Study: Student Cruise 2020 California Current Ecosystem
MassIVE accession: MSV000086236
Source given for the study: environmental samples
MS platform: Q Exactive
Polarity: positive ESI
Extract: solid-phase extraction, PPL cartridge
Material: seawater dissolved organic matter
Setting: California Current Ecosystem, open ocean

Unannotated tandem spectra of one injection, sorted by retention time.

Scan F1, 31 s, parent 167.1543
[167.154,638]
[143.997,53]
[139.123,22]
[125.986,28]
[125.071,23]
[120.981,152]
[102.971,245]
[84.960,999]

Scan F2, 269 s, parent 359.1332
[359.130,999]
[342.123,236]
[341.113,233]
[324.150,258]
[324.115,360]
[310.099,205]
[296.119,196]
[281.101,219]
[279.207,208]
[278.109,216]
[221.081,200]
[217.086,208]
[205.136,215]
[203.107,205]
[203.070,197]
[179.070,216]
[163.075,208]
[161.096,232]
[147.081,235]
[135.081,352]
[133.102,198]
[119.086,231]
[109.065,234]
[107.086,216]
[105.070,274]
[100.076,259]
[95.050,213]
[93.070,229]

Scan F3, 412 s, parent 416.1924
[399.163,380]
[381.154,633]
[367.139,968]
[353.160,420]
[349.165,381]
[349.128,911]
[339.144,543]
[335.150,374]
[335.112,475]
[321.133,999]
[317.102,398]
[307.118,698]
[303.123,558]
[293.138,388]
[289.143,408]
[289.107,880]
[275.128,455]
[275.092,381]
[271.097,510]
[261.112,676]
[247.097,530]
[243.102,582]
[233.117,473]
[229.087,561]
[219.102,455]
[205.086,380]
[201.092,444]
[173.096,385]

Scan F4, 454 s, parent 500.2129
[500.206,860]
[465.227,848]
[451.150,956]
[447.206,649]
[433.198,945]
[433.146,874]
[405.201,837]
[405.147,815]
[401.164,708]
[391.184,727]
[391.132,794]
[387.185,897]
[373.165,987]
[373.128,830]
[355.155,899]
[345.134,999]
[341.139,719]
[331.118,683]
[327.160,692]
[327.123,793]
[317.139,656]
[313.144,699]
[313.107,811]
[295.133,636]
[285.113,698]
[229.123,644]
[109.065,758]
[95.050,638]

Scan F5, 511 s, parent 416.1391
[416.137,999]
[381.194,316]
[380.162,432]
[367.174,529]
[367.136,399]
[349.163,610]
[335.148,418]
[323.095,457]
[321.168,489]
[321.132,270]
[317.137,484]
[307.153,363]
[307.116,355]
[289.142,697]
[275.127,394]
[271.132,306]
[261.148,293]
[261.112,294]
[259.125,296]
[257.116,402]
[247.133,304]
[229.123,400]
[219.097,277]
[215.107,343]
[211.112,479]
[187.112,267]
[109.065,282]
[81.071,293]

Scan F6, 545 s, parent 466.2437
[466.250,999]
[449.221,454]
[431.204,737]
[417.194,844]
[399.180,782]
[389.200,431]
[385.164,494]
[371.186,789]
[357.170,460]
[339.160,666]
[325.143,380]
[311.164,598]
[297.149,530]
[293.154,362]
[227.108,399]
[184.074,550]
[159.081,370]
[157.101,417]
[147.081,368]
[145.101,539]
[135.044,420]
[133.101,407]
[119.086,440]
[109.065,443]
[107.086,562]
[105.070,373]
[93.071,453]
[81.070,357]

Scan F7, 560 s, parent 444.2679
[444.267,999]
[395.165,100]
[377.197,122]
[363.182,77]
[363.143,76]
[349.202,53]
[345.170,112]
[335.149,85]
[327.160,56]
[317.176,101]
[317.139,75]
[313.144,59]
[303.160,58]
[303.123,69]
[299.165,67]
[285.149,101]
[271.133,52]
[257.154,64]
[257.117,55]
[235.132,56]
[229.123,63]
[215.143,54]
[215.107,60]
[187.112,55]
[173.096,61]
[133.101,54]
[119.086,61]
[107.086,60]

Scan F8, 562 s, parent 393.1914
[393.190,999]
[361.164,588]
[343.191,485]
[343.154,642]
[315.160,642]
[301.144,710]
[283.134,668]
[273.149,585]
[269.153,517]
[255.139,704]
[241.122,832]
[227.107,502]
[213.128,573]
[199.112,520]
[195.118,475]
[185.133,466]
[171.117,512]
[157.101,551]
[147.081,497]
[145.101,492]
[135.080,462]
[133.101,468]
[131.086,480]
[121.102,460]
[119.086,561]
[109.065,473]
[107.086,527]
[105.070,472]

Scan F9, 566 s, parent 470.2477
[470.247,999]
[434.270,166]
[421.184,215]
[403.170,163]
[389.154,120]
[375.180,90]
[371.149,97]
[361.166,149]
[343.192,85]
[343.155,130]
[329.139,108]
[315.160,106]
[311.129,105]
[301.145,105]
[297.149,81]
[283.134,112]
[269.118,79]
[241.123,95]
[227.176,86]
[203.106,81]
[135.081,100]
[121.102,82]
[119.086,109]
[109.065,81]
[107.086,98]
[105.070,84]
[95.086,84]
[93.070,97]

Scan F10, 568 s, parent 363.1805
[363.179,799]
[345.206,692]
[331.191,622]
[331.154,999]
[313.180,547]
[313.144,529]
[303.159,628]
[285.185,541]
[285.149,706]
[271.133,863]
[257.155,449]
[253.122,499]
[243.138,736]
[229.122,602]
[225.128,664]
[211.112,680]
[185.133,437]
[183.117,539]
[161.060,663]
[157.101,578]
[145.101,491]
[135.080,494]
[133.101,453]
[121.065,449]
[119.086,533]
[107.086,515]
[105.070,506]
[95.086,478]

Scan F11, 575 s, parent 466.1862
[449.214,408]
[448.193,595]
[417.191,968]
[399.177,628]
[389.198,444]
[385.163,390]
[371.185,653]
[357.169,634]
[339.159,516]
[311.164,545]
[297.149,415]
[279.138,419]
[244.147,999]
[173.096,383]
[159.117,368]
[157.101,372]
[145.101,360]
[133.102,521]
[123.081,381]
[121.101,424]
[119.086,558]
[109.102,360]
[109.065,476]
[107.086,502]
[105.070,512]
[95.086,519]
[93.070,364]
[81.071,403]

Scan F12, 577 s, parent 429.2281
[381.195,707]
[363.181,469]
[349.165,999]
[331.154,479]
[321.170,489]
[317.139,710]
[303.159,529]
[289.144,593]
[275.128,407]
[271.133,516]
[257.118,477]
[243.138,395]
[229.123,501]
[215.107,428]
[213.128,367]
[187.112,404]
[173.096,425]
[159.117,374]
[157.102,342]
[133.101,502]
[121.101,357]
[119.086,476]
[109.065,503]
[107.086,436]
[105.070,366]
[95.086,413]
[93.071,373]
[81.071,391]

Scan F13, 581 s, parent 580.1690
[580.167,999]
[476.166,340]
[458.156,378]
[184.074,140]
[173.096,137]
[171.116,155]
[161.096,136]
[159.117,144]
[156.103,191]
[147.117,127]
[145.101,127]
[135.081,223]
[133.102,143]
[131.086,127]
[123.081,141]
[121.101,176]
[121.065,151]
[119.086,206]
[109.102,150]
[109.065,242]
[107.086,190]
[105.070,220]
[97.065,132]
[95.086,160]
[95.050,134]
[93.071,147]
[83.050,147]
[81.071,147]

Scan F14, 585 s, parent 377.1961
[377.195,785]
[345.170,999]
[327.159,588]
[317.175,571]
[313.144,400]
[303.160,554]
[299.165,727]
[285.149,699]
[271.169,471]
[271.134,408]
[267.138,612]
[257.154,538]
[243.138,527]
[239.143,518]
[229.123,420]
[225.128,644]
[197.133,498]
[183.117,410]
[173.096,410]
[171.117,412]
[161.096,442]
[145.101,463]
[133.101,461]
[119.086,471]
[109.102,409]
[109.065,387]
[107.086,467]
[95.086,492]

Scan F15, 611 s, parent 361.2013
[361.200,999]
[343.193,333]
[329.174,817]
[311.164,539]
[301.180,500]
[297.149,311]
[287.164,355]
[283.169,400]
[269.154,771]
[251.144,355]
[241.159,375]
[223.149,309]
[217.122,328]
[209.133,330]
[199.112,346]
[195.117,312]
[159.117,339]
[157.101,396]
[147.117,310]
[145.101,428]
[121.101,368]
[119.086,389]
[109.102,358]
[107.086,415]
[105.070,414]
[95.086,412]
[93.070,411]
[81.070,340]

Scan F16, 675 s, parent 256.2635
[256.264,999]
[215.200,86]
[215.103,27]
